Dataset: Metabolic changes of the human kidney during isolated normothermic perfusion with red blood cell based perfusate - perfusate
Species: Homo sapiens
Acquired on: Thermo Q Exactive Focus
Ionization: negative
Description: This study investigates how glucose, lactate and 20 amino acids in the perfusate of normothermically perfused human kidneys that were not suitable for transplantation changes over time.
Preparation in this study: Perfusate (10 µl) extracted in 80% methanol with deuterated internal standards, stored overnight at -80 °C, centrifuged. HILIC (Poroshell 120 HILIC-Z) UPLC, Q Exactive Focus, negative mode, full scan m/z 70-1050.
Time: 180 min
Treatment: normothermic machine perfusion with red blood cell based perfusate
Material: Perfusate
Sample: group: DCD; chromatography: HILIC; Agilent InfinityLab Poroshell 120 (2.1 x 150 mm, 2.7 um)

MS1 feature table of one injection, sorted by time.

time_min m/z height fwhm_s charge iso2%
10.67 217.108 4.5e4 27 - -
10.67 153.032 2.9e4 17 - -
10.68 96.986 4.0e4 3 - -
10.68 257.087 2.9e4 7 - -
10.69 208.935 3.5e4 78 - -
10.69 152.986 4.6e4 12 - -
10.71 159.030 5.8e4 15 - -
10.71 235.954 1.4e5 43 - -
10.71 143.916 4.5e4 52 - -
10.71 615.175 4.4e4 48 1 -
10.71 245.075 4.1e4 9 - -
10.72 119.000 4.6e4 5 - -
10.72 96.986 3.7e4 3 - -
10.73 189.013 1.7e5 8 - -
10.73 158.993 3.5e4 21 - -
10.75 151.026 2.6e5 125 - -
10.75 142.979 6.0e4 42 - -
10.75 230.039 4.0e4 7 - -
10.76 122.033 4.6e4 6 - -
10.77 278.000 1.2e5 8 - -
10.77 216.024 9.5e4 8 - -
10.77 284.098 3.8e4 10 - -
10.78 231.060 1.7e5 6 - -
10.78 290.037 1.6e5 8 - -
10.78 203.056 1.2e5 15 - -
10.78 258.071 9.4e4 5 - -
10.78 189.077 8.1e4 10 - -
10.78 200.023 7.4e4 8 - -
10.78 250.104 4.7e4 11 - -
10.78 221.067 4.5e4 32 - -
10.78 182.068 4.3e4 37 - -
10.78 272.086 4.0e4 8 - -
10.78 272.026 4.0e4 8 - -
10.78 201.077 3.7e4 24 - -
10.78 188.017 3.1e4 9 - -
10.78 305.011 3.0e4 8 - -
10.78 436.059 2.9e4 49 - -
10.78 173.045 7.9e4 26 - -
10.78 144.028 6.0e4 10 - -
10.78 173.093 5.2e4 27 - -
10.78 317.047 5.0e4 8 - -
10.79 74.025 2.5e5 13 - -
10.79 98.972 7.6e4 27 - -
10.79 263.114 4.7e4 14 - -
10.79 215.092 3.0e4 32 - -
10.80 105.039 1.6e5 13 - -
10.80 114.020 5.8e4 20 - -
10.81 113.036 9.4e4 14 - -
10.81 237.949 4.5e4 18 - -
10.81 413.103 3.9e4 8 - -
10.81 281.027 3.7e4 6 - -
10.81 125.900 3.5e4 10 - -
10.81 106.039 3.2e4 13 - -
10.81 158.046 1.2e5 13 - -
10.81 186.038 1.2e5 13 - -
10.81 189.040 8.3e4 14 - -
10.81 232.046 7.5e4 13 - -
10.81 292.115 7.4e4 5 - -
10.81 272.063 7.3e4 35 - -
10.81 146.018 6.9e4 8 - -
10.81 122.033 4.5e4 4 - -
10.81 96.986 4.2e4 6 - -
10.81 233.103 3.9e4 19 - -
10.81 219.087 3.8e4 15 - -
10.81 231.087 3.3e4 31 - -
10.82 160.025 1.1e5 7 - -
10.82 203.960 1.1e5 6 - -
10.82 152.033 9.2e4 6 - -
10.82 218.067 8.1e4 5 - -
10.82 173.072 5.1e4 149 - -
10.82 203.092 4.6e4 15 - -
10.82 161.913 4.2e4 5 - -
10.82 202.072 4.2e4 6 - -
10.82 202.946 4.0e4 24 - -
10.82 132.027 3.8e4 8 - -
10.82 364.065 3.6e4 10 - -
10.82 392.124 3.5e4 7 - -
10.82 209.041 3.3e4 5 - -
10.82 228.015 3.3e4 6 - -
10.82 217.072 3.3e4 17 - -
10.83 138.971 1.5e5 5 - -
10.83 175.025 1.2e5 9 - -
10.83 202.012 1.0e5 3 - -
10.83 159.971 6.5e4 6 - -
10.83 157.986 6.2e4 4 - -
10.83 200.033 4.9e4 5 - -
10.83 235.896 4.1e4 3 - -
10.83 237.894 4.0e4 3 - -
10.83 289.104 3.6e4 5 - -
10.83 195.992 3.5e4 7 - -
10.83 141.960 3.3e4 5 - -
10.83 287.125 3.0e4 4 - -
10.83 230.067 2.9e4 6 - -
10.83 187.025 5.0e4 14 - -
10.83 418.132 4.9e4 12 - -
10.83 187.061 4.1e4 12 - -
10.84 174.041 1.5e5 6 - -
10.84 284.920 5.2e4 21 - -
10.84 245.971 4.2e4 6 - -
10.84 119.071 3.8e4 2 - -
10.84 401.130 3.5e4 18 - -
10.84 222.947 3.4e4 4 - -
10.84 190.036 3.0e4 7 - -
10.84 204.051 2.9e4 6 - -
10.84 391.121 2.1e5 12 - -
10.84 238.942 1.5e5 5 - -
10.84 172.968 8.5e4 6 - -
10.84 165.040 8.2e4 42 - -
10.84 192.911 7.2e4 9 - -
10.84 274.824 6.9e4 6 - -
10.84 272.826 6.3e4 6 - -
10.84 196.903 5.9e4 8 - -
10.84 119.000 5.0e4 15 - -
10.84 343.995 4.3e4 5 - -
10.84 272.883 3.8e4 5 - -
10.84 216.994 3.2e4 4 - -
10.84 185.989 3.0e4 9 - -
10.84 252.876 2.9e4 6 - -
10.85 195.906 2.2e5 18 - -
10.85 186.986 6.7e4 15 - -
10.85 161.009 6.7e4 7 - -
10.85 240.001 6.3e4 5 - -
10.85 257.016 6.2e4 4 - -
10.85 202.036 5.4e4 7 - -
10.85 265.148 3.7e4 32 - -
10.85 299.024 3.1e4 5 - -
10.85 250.878 3.0e4 5 - -
10.86 205.035 1.3e5 11 - -
10.86 195.915 4.5e4 5 - -
10.86 228.877 3.1e4 5 - -
10.86 272.893 7.3e4 6 - -
10.86 276.988 4.9e4 5 - -
10.86 213.964 2.9e4 12 - -
10.87 460.081 4.0e4 8 - -
10.88 158.009 5.1e4 11 - -
10.88 122.033 3.3e4 2 - -
10.89 140.986 5.3e4 47 - -
10.89 223.046 4.8e4 5 - -
10.89 96.986 3.7e4 5 - -
10.89 207.015 3.0e4 5 - -
10.90 461.077 1.3e5 8 - -
10.90 182.997 1.1e5 18 - -
10.91 551.091 4.1e4 8 - -
10.91 453.102 4.0e4 10 - -
10.91 657.068 2.9e4 9 - -
10.91 130.023 1.5e5 12 - -
10.92 220.119 8.1e4 11 - -
10.92 151.040 3.8e4 52 - -
10.92 157.014 2.8e4 26 - -
10.93 635.086 1.6e5 12 - -
10.93 140.986 4.9e4 5 - -
10.94 122.033 3.1e4 3 - -
10.94 156.012 3.7e4 43 - -
10.95 119.071 3.7e4 3 - -
10.95 125.900 3.0e4 5 - -
10.95 369.982 2.1e5 11 - -
10.95 452.045 4.4e4 9 - -
10.96 173.082 1.7e5 15 - -
10.96 465.971 3.1e4 9 - -
10.96 458.031 2.9e4 11 - -
10.96 471.049 5.7e4 8 - -
10.96 173.999 5.3e4 11 - -
10.97 123.027 5.9e4 83 - -
10.98 317.040 7.5e4 11 2 -
10.98 697.008 1.5e5 9 1 26
10.99 722.202 3.1e4 6 - -
10.99 347.829 3.0e4 2 - -
10.99 696.010 1.7e5 7 - -
10.99 723.199 1.1e5 8 1 -
10.99 706.111 9.5e4 10 - -
10.99 636.085 9.1e4 12 1 19
10.99 344.006 8.7e4 9 - -
10.99 252.915 8.5e4 6 - -
10.99 695.012 6.1e4 8 - -
10.99 125.900 3.1e4 2 - -
11.00 368.985 1.8e5 11 - -
11.00 282.962 6.7e4 6 - -
11.00 316.034 3.8e4 4 - -
11.00 533.009 3.3e4 11 - -
11.01 174.994 1.2e5 10 - -
11.01 196.885 7.0e4 5 - -
11.01 715.212 4.4e4 12 - -
11.01 405.102 4.1e4 11 - -
11.01 194.927 1.6e5 5 - -
11.01 634.088 1.3e5 12 - -
11.01 370.979 6.3e4 10 - -
11.01 385.096 4.5e4 14 - -
11.01 707.110 4.5e4 9 - -
11.01 272.866 4.4e4 5 - -
11.01 140.986 4.1e4 3 - -
11.01 75.009 3.2e4 5 - -
11.02 293.018 3.3e4 5 - -
11.02 302.005 3.3e4 8 - -
11.02 115.040 2.0e5 34 - -
11.02 156.088 1.6e5 7 - -
11.02 112.098 6.5e4 9 - -
11.02 239.094 4.1e4 6 - -
11.02 138.074 4.1e4 10 - -
11.02 125.900 3.0e4 8 - -
11.03 155.078 1.5e5 8 - -
